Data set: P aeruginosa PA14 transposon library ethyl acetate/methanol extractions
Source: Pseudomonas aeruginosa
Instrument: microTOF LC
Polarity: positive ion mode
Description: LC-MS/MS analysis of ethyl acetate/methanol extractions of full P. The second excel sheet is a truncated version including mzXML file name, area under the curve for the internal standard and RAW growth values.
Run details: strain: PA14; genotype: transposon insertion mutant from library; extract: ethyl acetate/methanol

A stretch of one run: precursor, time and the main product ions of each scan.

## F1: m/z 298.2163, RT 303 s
m/z, Intensity
158.0619, 9
159.0669, 246
160.0713, 33
168.0791, 59
172.0744, 120
173.0786, 44
184.0749, 391
185.0808, 140
186.0883, 74
198.0892, 32
199.0924, 12
200.1052, 12
212.1064, 9
298.2167, 999

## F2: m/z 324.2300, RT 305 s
m/z, Intensity
159.0658, 181
160.0747, 106
172.0747, 326
182.0889, 58
183.0684, 67
184.0753, 293
185.0784, 130
197.0857, 70
198.0918, 401
199.0972, 217
200.1072, 65
211.0985, 56
226.1169, 81
324.2320, 999

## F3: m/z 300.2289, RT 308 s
m/z, Intensity
109.0957, 43
159.0632, 220
160.0667, 88
172.0750, 92
175.0597, 58
184.0727, 157
185.0809, 114
198.0892, 48
206.9880, 42
214.0859, 42
258.1397, 45
298.2141, 668
298.3526, 42
300.2287, 999

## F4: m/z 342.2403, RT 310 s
m/z, Intensity
145.0473, 97
158.0574, 246
159.0630, 175
162.0467, 123
172.0723, 192
173.0688, 103
184.0728, 117
186.0946, 263
198.0894, 238
200.1041, 155
227.1175, 129
324.2300, 198
340.2894, 189
342.2376, 999

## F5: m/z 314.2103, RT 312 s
m/z, Intensity
146.0604, 232
159.0619, 236
174.0503, 486
175.0592, 999
176.0627, 322
185.0393, 150
186.0588, 411
188.0712, 445
202.0857, 284
209.0846, 187
221.1067, 239
227.0661, 273
245.1057, 352
312.1956, 722

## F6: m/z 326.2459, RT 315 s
m/z, Intensity
159.0654, 356
160.0771, 54
172.0758, 457
173.0784, 157
183.0689, 114
184.0746, 396
185.0842, 130
186.0903, 89
198.0913, 255
199.1021, 95
268.1898, 51
270.1873, 72
324.2303, 543
326.2468, 999

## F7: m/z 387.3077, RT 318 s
m/z, Intensity
153.1210, 34
155.1272, 54
164.1466, 108
174.9857, 54
184.0811, 52
199.1670, 88
268.2633, 42
286.1870, 40
324.3227, 999
325.3229, 431
326.3359, 64
384.3241, 38
385.2869, 70

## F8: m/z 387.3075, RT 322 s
m/z, Intensity
153.1362, 99
155.0319, 110
175.0615, 92
181.1522, 118
182.0026, 103
253.0845, 73
261.0046, 136
286.1868, 121
287.1798, 84
291.2558, 73
306.1160, 110
324.3223, 999
325.3273, 301
385.2921, 224

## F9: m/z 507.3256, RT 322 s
m/z, Intensity
107.0835, 63
109.1022, 56
111.1190, 116
115.0809, 51
125.1311, 47
135.1155, 196
153.1266, 999
154.1284, 64
171.1367, 246
172.1471, 60
173.1354, 51
243.1149, 68
314.1986, 51
507.3267, 502

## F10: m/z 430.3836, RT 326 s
m/z, Intensity
71.0813, 53
210.0804, 38
257.0853, 38
261.1280, 49
280.1156, 53
295.9412, 37
297.2696, 68
311.2927, 999
312.3005, 90
313.3113, 38
314.2322, 49
317.9495, 66
324.3235, 49
409.6970, 38

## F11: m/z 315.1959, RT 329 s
m/z, Intensity
71.0868, 155
93.0554, 176
146.0700, 176
157.0706, 192
158.0628, 212
174.0511, 305
175.0598, 999
186.0564, 414
187.0596, 192
188.0699, 399
190.0883, 212
216.1011, 155
228.0886, 150
296.3319, 166

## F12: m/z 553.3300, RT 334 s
m/z, Intensity
175.0695, 68
179.1328, 70
193.1228, 68
211.1284, 609
212.1300, 80
237.1504, 136
286.1810, 68
357.1849, 575
375.0696, 76
383.2029, 102
407.2755, 711
409.2890, 409
551.3569, 82
553.3311, 999

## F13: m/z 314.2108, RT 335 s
m/z, Intensity
146.0570, 92
148.0561, 66
158.0572, 84
159.0655, 97
172.0667, 129
174.0589, 97
175.0647, 234
186.0577, 60
188.0768, 237
200.1047, 95
202.0828, 137
212.0712, 66
296.3357, 95
312.3593, 999

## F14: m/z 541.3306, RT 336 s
m/z, Intensity
153.1248, 57
193.1141, 55
197.1118, 57
211.1292, 298
212.1269, 116
225.1492, 113
357.1826, 577
358.1861, 77
371.1905, 75
383.0746, 79
395.2737, 654
396.2747, 195
539.3530, 103
541.3265, 999

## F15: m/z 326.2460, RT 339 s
m/z, Intensity
110.9744, 57
159.0666, 95
160.0804, 55
172.0721, 249
174.0845, 50
184.0749, 301
185.0855, 129
186.0890, 103
187.0895, 53
203.0903, 48
235.0234, 74
267.0950, 60
271.1209, 65
326.2480, 999

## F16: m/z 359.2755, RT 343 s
m/z, Intensity
73.0290, 92
79.0530, 160
95.0860, 89
97.0655, 141
107.0825, 168
109.1001, 165
111.1152, 106
135.1130, 295
153.1261, 999
154.1361, 108
171.1364, 81
309.1790, 79
340.2174, 65
356.2752, 76

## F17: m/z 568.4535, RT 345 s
m/z, Intensity
102.0881, 87
122.1051, 46
123.1128, 75
153.1804, 52
286.1763, 66
311.1668, 44
311.2924, 508
312.2975, 149
322.3410, 51
368.3520, 999
369.3531, 316
394.3660, 64
508.1051, 43
568.4494, 94

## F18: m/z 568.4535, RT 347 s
m/z, Intensity
102.0903, 114
123.1144, 123
227.8960, 39
228.0115, 46
311.2936, 468
312.2869, 71
328.3195, 151
368.3507, 999
369.3550, 302
370.3641, 81
373.9194, 41
394.3652, 86
443.0850, 45
568.4526, 234

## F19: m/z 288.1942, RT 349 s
m/z, Intensity
146.0656, 32
147.0658, 97
160.0721, 39
175.0637, 199
176.0577, 31
186.0507, 183
188.0721, 53
192.0614, 33
200.0942, 55
201.0782, 32
202.0804, 60
250.1417, 32
286.1747, 186
288.1964, 999

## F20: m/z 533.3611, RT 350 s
m/z, Intensity
71.0382, 98
83.0872, 113
115.0875, 95
135.1144, 191
153.1271, 999
157.1191, 124
163.1502, 289
171.1329, 214
181.1563, 953
182.1620, 115
199.1715, 326
207.1037, 101
259.1024, 98
467.1694, 104

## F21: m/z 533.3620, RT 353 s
m/z, Intensity
95.0829, 113
97.0969, 137
121.0984, 180
129.0835, 108
135.1172, 339
153.1252, 999
154.1268, 207
163.1467, 681
164.1541, 113
171.1403, 393
172.1303, 108
181.1569, 848
199.1647, 770
200.1781, 151

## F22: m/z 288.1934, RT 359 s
m/z, Intensity
147.0731, 55
158.0547, 59
159.0660, 114
175.0613, 553
176.0699, 88
186.0502, 332
187.0421, 71
188.0650, 149
189.0832, 61
200.0703, 63
201.0607, 71
202.0802, 67
286.1799, 428
288.1957, 999

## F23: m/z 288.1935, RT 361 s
m/z, Intensity
146.0551, 64
147.0715, 71
161.0336, 49
163.0622, 38
172.0636, 53
175.0604, 197
176.0667, 71
186.0497, 131
188.0676, 106
200.0620, 59
201.0976, 50
273.1927, 47
286.1809, 363
288.1961, 999

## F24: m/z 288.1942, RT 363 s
m/z, Intensity
132.0375, 58
146.0648, 161
162.0787, 59
174.0546, 52
175.0601, 464
176.0631, 111
186.0525, 479
187.0507, 61
188.0644, 198
189.0701, 134
201.0753, 138
202.0742, 56
286.1767, 560
288.1913, 999

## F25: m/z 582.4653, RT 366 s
m/z, Intensity
102.0944, 35
123.1194, 74
237.1389, 36
286.1760, 44
310.1889, 33
311.2920, 273
312.2888, 59
328.3308, 45
368.3501, 999
369.3535, 174
371.3391, 57
439.2151, 43
480.2066, 41
563.3547, 34

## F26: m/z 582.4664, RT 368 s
m/z, Intensity
95.0832, 61
123.1150, 254
293.1633, 93
299.1859, 63
311.2956, 261
322.0440, 47
330.1783, 58
368.3509, 999
369.3485, 242
370.3637, 54
394.3758, 124
435.3052, 79
436.2122, 51
582.4749, 216

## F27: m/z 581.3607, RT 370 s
m/z, Intensity
202.1197, 129
212.0998, 106
239.1630, 132
309.3367, 126
313.0862, 122
368.3460, 326
385.2175, 609
386.2211, 103
397.3035, 103
423.2262, 116
435.3046, 451
436.3063, 210
563.3657, 187
581.3580, 999

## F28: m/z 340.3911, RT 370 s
m/z, Intensity
146.0622, 75
189.0701, 75
207.0613, 51
227.1364, 75
228.0981, 82
236.8448, 51
239.1262, 80
255.1781, 46
265.1508, 51
266.2522, 85
323.1428, 58
338.2928, 58
340.3918, 999

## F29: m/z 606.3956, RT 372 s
m/z, Intensity
102.0623, 96
144.0815, 109
184.1072, 68
226.9539, 81
317.2004, 121
323.0855, 84
338.2694, 90
339.2314, 81
384.1869, 84
411.2088, 65
479.3975, 75
603.4658, 68
604.4601, 72
606.3939, 999

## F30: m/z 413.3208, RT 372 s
m/z, Intensity
175.1123, 55
241.1018, 90
398.3842, 61
413.3235, 999

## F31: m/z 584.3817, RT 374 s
m/z, Intensity
87.0439, 61
203.0999, 59
216.1201, 65
219.0726, 57
283.2620, 73
302.1000, 55
313.0886, 67
314.1091, 69
369.3711, 69
437.2545, 71
563.9163, 65
581.3643, 77
582.3615, 69
584.3846, 999

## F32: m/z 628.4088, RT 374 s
m/z, Intensity
195.0686, 103
217.1052, 91
287.1947, 97
288.2018, 91
304.1904, 59
318.2091, 67
355.1827, 62
361.2390, 64
444.3613, 64
472.9857, 64
485.3482, 88
499.0229, 73
607.3638, 91
628.4125, 999

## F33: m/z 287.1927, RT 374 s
m/z, Intensity
82.0335, 110
146.0596, 136
147.0657, 114
174.0483, 144
175.0616, 999
185.0514, 121
186.0536, 779
187.0599, 299
188.0705, 98
189.0792, 167
200.0736, 98
201.0792, 148
244.1304, 125
245.2272, 110

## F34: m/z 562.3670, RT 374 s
m/z, Intensity
122.1124, 77
153.1255, 77
163.1521, 94
164.1551, 84
231.0927, 101
261.1701, 108
281.1631, 87
299.1529, 105
325.2091, 126
441.3565, 84
516.6189, 108
519.2634, 286
559.2997, 140
562.3708, 999

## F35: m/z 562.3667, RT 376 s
m/z, Intensity
85.1040, 46
173.0767, 55
181.1608, 73
199.1669, 55
201.0606, 76
234.1545, 41
271.1629, 52
306.2610, 44
349.3672, 32
379.2050, 38
410.3686, 48
427.2085, 43
523.3766, 49
562.3666, 999

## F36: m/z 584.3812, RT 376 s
m/z, Intensity
166.0795, 121
201.1329, 99
211.1259, 68
284.2598, 102
296.1999, 71
317.2340, 68
382.2647, 73
386.2132, 85
409.1556, 68
427.2480, 71
438.3073, 138
519.2723, 96
582.3597, 138
584.3850, 999

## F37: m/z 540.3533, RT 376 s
m/z, Intensity
177.1084, 77
197.0406, 93
221.1431, 59
276.1718, 64
298.3368, 99
309.1234, 51
404.2706, 75
497.2694, 336
498.2756, 61
499.3777, 51
511.4148, 56
537.3470, 69
538.3716, 64
540.3515, 999

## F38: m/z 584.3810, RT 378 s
m/z, Intensity
160.0646, 36
257.1677, 28
303.2680, 28
314.2104, 31
367.1995, 27
386.2313, 38
415.2258, 26
428.3166, 26
437.2144, 32
437.3332, 37
518.3293, 28
519.2586, 52
570.5652, 37
584.3884, 999

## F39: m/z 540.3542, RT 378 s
m/z, Intensity
270.9640, 67
324.2553, 46
427.2355, 65
442.2135, 56
457.3404, 77
458.3634, 54
464.2368, 42
497.2650, 171
498.3055, 85
510.1855, 71
537.2849, 44
537.6105, 35
540.3574, 999

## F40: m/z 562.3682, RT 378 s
m/z, Intensity
63.9302, 98
97.1013, 57
135.1160, 55
172.1139, 85
181.1525, 63
191.1708, 71
249.1052, 71
270.1776, 73
272.1825, 61
327.2466, 71
487.3438, 63
519.2716, 83
559.4175, 161
562.3713, 999

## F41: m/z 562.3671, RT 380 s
m/z, Intensity
111.0824, 43
133.0835, 41
139.0989, 37
161.0748, 41
191.1803, 45
217.1245, 40
221.1348, 45
333.2017, 40
429.3346, 40
464.7193, 52
512.3116, 40
559.4258, 103
560.4101, 66
562.3701, 999

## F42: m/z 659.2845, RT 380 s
m/z, Intensity
157.0872, 75
260.9236, 75
286.1833, 96
296.9966, 85
313.1165, 83
313.2180, 78
322.1823, 60
394.0844, 70
437.2160, 67
518.3524, 91
523.2919, 70
559.2500, 60
594.2721, 137
659.2925, 999

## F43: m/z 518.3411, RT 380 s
m/z, Intensity
89.0537, 65
234.1752, 71
251.0486, 66
278.2321, 33
309.1026, 35
313.2230, 103
363.1989, 38
381.2081, 31
515.3784, 56
516.3819, 36
516.5043, 35
518.3467, 999

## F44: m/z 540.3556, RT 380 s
m/z, Intensity
95.0835, 47
185.1559, 63
221.1443, 31
307.2451, 31
497.2734, 119
498.2951, 115
510.1901, 125
511.1869, 34
523.1752, 50
523.7294, 45
536.5125, 31
540.3634, 999

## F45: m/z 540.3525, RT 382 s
m/z, Intensity
144.0818, 33
172.9683, 25
381.2945, 29
400.2576, 26
422.2311, 26
441.1985, 31
471.2270, 29
472.2931, 26
497.2805, 170
498.2915, 32
499.3253, 33
538.4031, 26
538.5414, 16
540.3534, 999

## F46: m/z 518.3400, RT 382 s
m/z, Intensity
153.0467, 55
179.0996, 40
251.0512, 80
308.1166, 83
363.1585, 56
381.3194, 50
387.0417, 178
475.2901, 53
482.2574, 48
502.4609, 91
512.5704, 43
515.3851, 141
516.3854, 138
518.3419, 999

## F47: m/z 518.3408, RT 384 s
m/z, Intensity
161.1228, 65
251.0508, 37
307.1211, 61
309.1823, 67
339.1142, 65
363.1725, 56
365.1747, 44
479.2933, 61
486.3375, 44
493.4986, 44
515.2574, 40
515.3979, 172
516.3937, 112
518.3452, 999

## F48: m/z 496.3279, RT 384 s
m/z, Intensity
159.0903, 53
161.0338, 63
175.0871, 78
177.1087, 51
184.1245, 111
203.1724, 71
241.1613, 89
329.2330, 68
402.3000, 63
413.3049, 76
421.2617, 51
441.2150, 61
490.2612, 106
496.3296, 999

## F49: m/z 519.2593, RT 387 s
m/z, Intensity
121.1142, 28
286.1984, 75
307.1245, 29
312.2140, 26
343.1765, 27
363.1747, 150
364.1680, 32
403.0679, 42
419.2278, 51
488.6681, 29
515.3947, 30
516.3909, 82
517.3955, 42
519.2611, 999

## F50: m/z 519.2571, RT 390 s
m/z, Intensity
108.9358, 21
137.1281, 20
147.1194, 19
163.1191, 19
243.1348, 15
251.0427, 38
269.0572, 17
307.1149, 60
308.1096, 19
363.1699, 187
412.2690, 27
443.2321, 22
475.4414, 15
519.2590, 999

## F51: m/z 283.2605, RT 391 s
m/z, Intensity
87.8842, 274
109.1022, 301
144.0813, 329
144.1425, 397
155.0795, 465
158.1507, 274
161.1306, 315
170.0959, 274
176.0750, 383
186.0517, 999
197.0764, 260
200.0676, 493
242.2510, 397

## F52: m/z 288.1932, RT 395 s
m/z, Intensity
130.0660, 47
146.0585, 111
159.0608, 93
170.1046, 70
174.0558, 111
175.0611, 310
186.0534, 254
187.0488, 67
188.0761, 70
214.0820, 86
261.1185, 51
286.1810, 390
286.2896, 68
288.1944, 999

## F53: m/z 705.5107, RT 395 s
m/z, Intensity
183.1486, 69
230.1187, 100
245.0674, 54
282.1687, 78
319.2362, 69
325.1975, 49
339.2671, 61
367.0655, 51
385.2752, 59
398.7283, 86
481.3960, 56
496.3068, 66
501.3037, 51
705.5107, 999

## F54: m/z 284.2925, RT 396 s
m/z, Intensity
95.0770, 76
105.0435, 71
108.0862, 78
115.0675, 94
135.1205, 69
146.0602, 84
175.0637, 157
184.0728, 84
186.0529, 164
188.0675, 94
202.0928, 71
226.0992, 361
282.1573, 290
284.2942, 999

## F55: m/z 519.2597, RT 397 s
m/z, Intensity
167.1331, 142
172.1142, 146
193.1947, 75
209.0569, 123
244.1603, 86
252.0519, 97
364.1713, 86
368.3123, 97
463.2078, 109
476.3048, 79
503.2325, 86
516.4570, 127
517.3643, 82
519.2606, 999

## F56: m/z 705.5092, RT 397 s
m/z, Intensity
90.9705, 42
147.1198, 47
243.1355, 54
282.1366, 44
328.0778, 42
366.3942, 62
393.2740, 52
395.2803, 52
409.2728, 49
431.3302, 47
530.0344, 44
673.8276, 54
702.4195, 49
705.5129, 999

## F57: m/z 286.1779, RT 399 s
m/z, Intensity
117.0727, 58
174.0512, 102
175.0601, 529
176.0719, 65
177.0749, 82
186.0559, 289
186.1281, 75
187.0585, 75
188.0724, 75
198.0893, 136
200.0680, 153
202.0901, 119
284.2994, 116
286.1815, 999

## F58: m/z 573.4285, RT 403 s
m/z, Intensity
138.1230, 31
154.1052, 28
157.9909, 21
172.0724, 35
175.0620, 25
284.1640, 29
285.1750, 23
286.1837, 27
312.2929, 20
441.3031, 31
479.3845, 28
497.2590, 28
533.3122, 24
573.4308, 999

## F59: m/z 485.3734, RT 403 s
m/z, Intensity
207.1443, 37
229.1105, 34
276.1515, 48
419.8635, 50
443.2201, 31
445.3161, 34
482.3261, 47
482.4878, 37
483.2582, 32
485.3795, 999

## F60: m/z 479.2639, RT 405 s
m/z, Intensity
210.1275, 38
219.2049, 27
233.2199, 47
252.0622, 39
419.2500, 36
437.2685, 31
456.2923, 27
476.4075, 19
477.3359, 59
479.2668, 999

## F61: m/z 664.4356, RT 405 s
m/z, Intensity
89.0596, 60
144.0741, 95
166.0883, 92
286.1878, 56
297.2599, 60
301.1470, 90
317.2806, 54
381.2697, 56
385.2255, 77
401.2402, 54
479.2451, 56
571.2974, 54
658.6094, 60
664.4402, 999

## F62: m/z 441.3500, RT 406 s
m/z, Intensity
171.0038, 96
178.0775, 72
198.1344, 81
399.2528, 135
401.2868, 111
402.2734, 66
403.3626, 78
421.3060, 72
423.2958, 117
425.4069, 84
438.0553, 60
438.3056, 102
439.3150, 129
441.3540, 999

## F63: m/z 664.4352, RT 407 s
m/z, Intensity
116.0676, 89
272.2029, 47
283.2668, 58
284.1951, 51
286.1782, 152
288.1959, 68
309.3052, 51
311.2870, 95
323.2797, 56
354.2931, 54
363.2639, 49
596.5083, 56
661.4800, 49
664.4440, 999

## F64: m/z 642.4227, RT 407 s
m/z, Intensity
155.0080, 36
200.9520, 42
222.1394, 47
259.1130, 37
261.1634, 41
267.1366, 36
283.2596, 117
286.1681, 42
288.1971, 36
311.2787, 42
340.2177, 53
465.2526, 39
539.3331, 36
642.4226, 999

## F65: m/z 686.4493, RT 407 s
m/z, Intensity
85.1008, 64
89.0532, 60
133.0827, 54
166.0958, 66
177.0998, 56
188.0981, 58
210.0989, 90
273.2029, 56
286.1866, 94
316.1221, 62
333.1765, 92
445.2067, 67
463.2748, 62
686.4538, 999

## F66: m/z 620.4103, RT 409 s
m/z, Intensity
139.0757, 27
140.0622, 23
177.1084, 18
236.1094, 20
272.2031, 19
310.1778, 24
333.1926, 22
376.2936, 22
380.2982, 18
502.4593, 21
507.2860, 19
523.2746, 20
618.5196, 57
620.4106, 999

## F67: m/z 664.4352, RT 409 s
m/z, Intensity
131.0683, 37
166.0795, 45
259.1645, 40
261.1179, 37
288.1918, 70
311.2003, 45
311.2978, 99
380.2857, 48
414.2776, 37
516.3423, 43
557.8010, 46
628.8989, 83
661.4862, 38
664.4369, 999

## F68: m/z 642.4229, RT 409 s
m/z, Intensity
87.0437, 44
166.0878, 46
177.1084, 49
188.1070, 46
233.1120, 44
274.1628, 41
283.2618, 71
284.2670, 41
286.1865, 121
288.1938, 70
289.2076, 49
341.3477, 44
381.3057, 44
642.4279, 999

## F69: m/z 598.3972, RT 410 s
m/z, Intensity
45.0288, 54
133.0828, 27
212.1088, 27
266.1791, 31
270.1877, 31
296.2047, 65
309.1458, 24
325.0703, 25
331.1553, 24
385.2617, 27
451.4426, 41
517.3278, 39
521.2643, 24
598.3980, 999

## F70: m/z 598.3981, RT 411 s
m/z, Intensity
87.0440, 19
166.0883, 17
177.1091, 21
198.0178, 15
226.9511, 13
255.8410, 19
282.2654, 17
377.2971, 15
380.2622, 16
392.1753, 14
474.4706, 17
499.2797, 14
596.2898, 17
598.4039, 999

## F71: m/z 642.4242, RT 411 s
m/z, Intensity
133.0906, 31
186.0501, 23
260.1823, 18
261.1806, 26
269.9372, 17
271.2584, 24
283.2639, 103
286.1770, 67
288.1971, 84
312.3156, 17
598.3806, 22
602.2851, 19
640.3989, 26
642.4316, 999

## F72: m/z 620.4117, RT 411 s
m/z, Intensity
105.0659, 14
133.0832, 16
144.0783, 24
265.9617, 14
271.1429, 18
305.9609, 14
463.2493, 16
497.3729, 22
531.5915, 17
538.5955, 20
587.4072, 16
617.4765, 25
618.5117, 16
620.4151, 999

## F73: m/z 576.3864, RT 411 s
m/z, Intensity
135.1131, 21
171.0622, 18
172.1226, 24
176.0587, 18
335.2055, 17
341.0074, 32
399.2762, 28
405.8500, 18
464.2377, 18
533.4008, 24
551.0936, 27
555.3516, 18
574.2903, 21
576.3903, 999

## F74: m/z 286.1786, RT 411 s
m/z, Intensity
144.0741, 162
146.0626, 287
147.0715, 121
162.0493, 175
174.0563, 154
175.0620, 858
184.0643, 137
186.0557, 999
188.0760, 516
201.0703, 283
202.0839, 212
213.1227, 83
270.1886, 146
284.3253, 246

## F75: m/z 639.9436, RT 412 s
m/z, Intensity
144.0818, 434
159.9681, 315
221.1629, 293
258.1467, 413
260.1610, 999
283.2598, 847
284.2716, 402
286.1805, 684
288.1845, 348
311.2913, 434
316.1008, 380
330.1596, 304
438.4423, 293
504.2916, 293

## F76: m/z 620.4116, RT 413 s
m/z, Intensity
144.0743, 19
166.0967, 14
188.0991, 19
188.9043, 15
215.1190, 16
311.3254, 11
313.8047, 15
391.1664, 15
414.2275, 15
440.2866, 17
537.3836, 12
583.8444, 23
615.1344, 11
620.4156, 999

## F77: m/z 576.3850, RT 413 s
m/z, Intensity
89.0597, 8
111.0689, 10
187.1300, 10
286.1809, 10
291.1157, 11
429.2022, 10
514.3766, 10
517.5330, 11
537.3183, 29
538.3096, 12
554.1961, 9
557.2411, 13
574.3951, 8
576.3888, 999

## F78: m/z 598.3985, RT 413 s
m/z, Intensity
240.1730, 9
261.1706, 9
286.1825, 7
314.1774, 9
413.2680, 7
436.2698, 11
497.3023, 8
511.2586, 8
555.6226, 10
591.9586, 9
595.1564, 9
595.3117, 7
596.2972, 32
598.4042, 999

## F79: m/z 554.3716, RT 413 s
m/z, Intensity
129.9910, 12
144.0743, 30
287.1487, 9
320.3197, 10
326.3027, 9
420.8181, 20
457.3287, 11
464.1694, 17
467.7884, 14
487.3453, 10
523.3498, 16
543.3997, 10
551.3881, 18
554.3746, 999

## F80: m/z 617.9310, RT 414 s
m/z, Intensity
73.0567, 673
83.0878, 856
90.9768, 714
133.0834, 550
215.1657, 693
260.1620, 510
261.1706, 999
379.2688, 530
383.0396, 714
421.2367, 489
426.2623, 714
483.1188, 877
536.6155, 816
615.4621, 897

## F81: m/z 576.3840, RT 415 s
m/z, Intensity
127.1433, 24
200.9439, 25
362.9134, 21
368.9983, 29
407.4958, 19
434.5273, 45
463.2634, 17
472.2243, 17
518.8533, 21
522.2128, 21
537.3025, 30
555.9531, 20
563.4480, 33
576.3863, 999

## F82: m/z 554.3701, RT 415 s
m/z, Intensity
71.0816, 57
216.9553, 33
283.2624, 37
333.1898, 36
398.9327, 30
537.2505, 36
554.3724, 999

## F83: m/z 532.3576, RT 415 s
m/z, Intensity
226.9450, 413
281.2918, 327
329.2455, 999
391.2924, 603
397.2031, 465
399.2511, 534
467.0854, 672
473.4024, 448
529.4396, 379
529.5950, 706

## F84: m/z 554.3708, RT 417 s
m/z, Intensity
95.0833, 6
270.9435, 8
369.2430, 6
377.1982, 5
439.5242, 9
462.3169, 9
499.6502, 9
510.1634, 6
515.3886, 7
525.3052, 5
536.8365, 9
551.3890, 6
552.3949, 6
554.3737, 999

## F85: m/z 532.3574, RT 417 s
m/z, Intensity
176.0672, 20
207.0985, 19
235.2002, 26
258.1607, 22
307.1664, 19
361.1667, 19
371.3774, 30
403.1878, 27
447.0263, 19
448.7666, 22
462.2210, 21
529.8371, 27
530.1990, 25
532.3608, 999

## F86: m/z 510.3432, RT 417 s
m/z, Intensity
96.0117, 60
111.0419, 69
140.1457, 67
141.1511, 62
156.0819, 71
172.1081, 131
183.0884, 62
287.1808, 62
297.2159, 76
407.3411, 62
425.3938, 62
507.3578, 113
508.3738, 154
510.3476, 999

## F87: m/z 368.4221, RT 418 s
m/z, Intensity
109.0560, 80
319.3391, 44
324.3275, 125
368.4231, 999

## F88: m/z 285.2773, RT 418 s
m/z, Intensity
115.0540, 114
128.0505, 136
147.0658, 121
175.0591, 542
176.0637, 132
177.0667, 118
186.0534, 999
187.0570, 132
188.0942, 157
189.0747, 89
190.0711, 86
201.0758, 89
214.0835, 136
269.1105, 93

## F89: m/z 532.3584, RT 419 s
m/z, Intensity
93.0612, 15
139.0755, 14
166.0793, 23
171.0614, 16
186.1200, 14
256.1355, 16
275.1237, 17
329.2320, 16
332.1764, 15
333.1879, 16
348.2596, 19
363.8713, 16
528.8295, 21
532.3576, 999

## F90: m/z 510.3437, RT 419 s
m/z, Intensity
147.9942, 51
166.0136, 45
190.0965, 45
237.1092, 59
251.1207, 67
253.1653, 49
299.0856, 43
355.2840, 57
423.3038, 47
454.2363, 92
491.5307, 49
507.3383, 69
508.3523, 67
510.3416, 999

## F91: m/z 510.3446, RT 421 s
m/z, Intensity
85.0979, 13
144.0733, 21
163.1595, 15
166.0874, 17
203.0990, 12
245.2160, 16
258.1801, 12
292.2460, 17
347.1539, 11
421.2208, 13
481.2586, 23
496.0489, 19
508.3697, 19
510.3441, 999
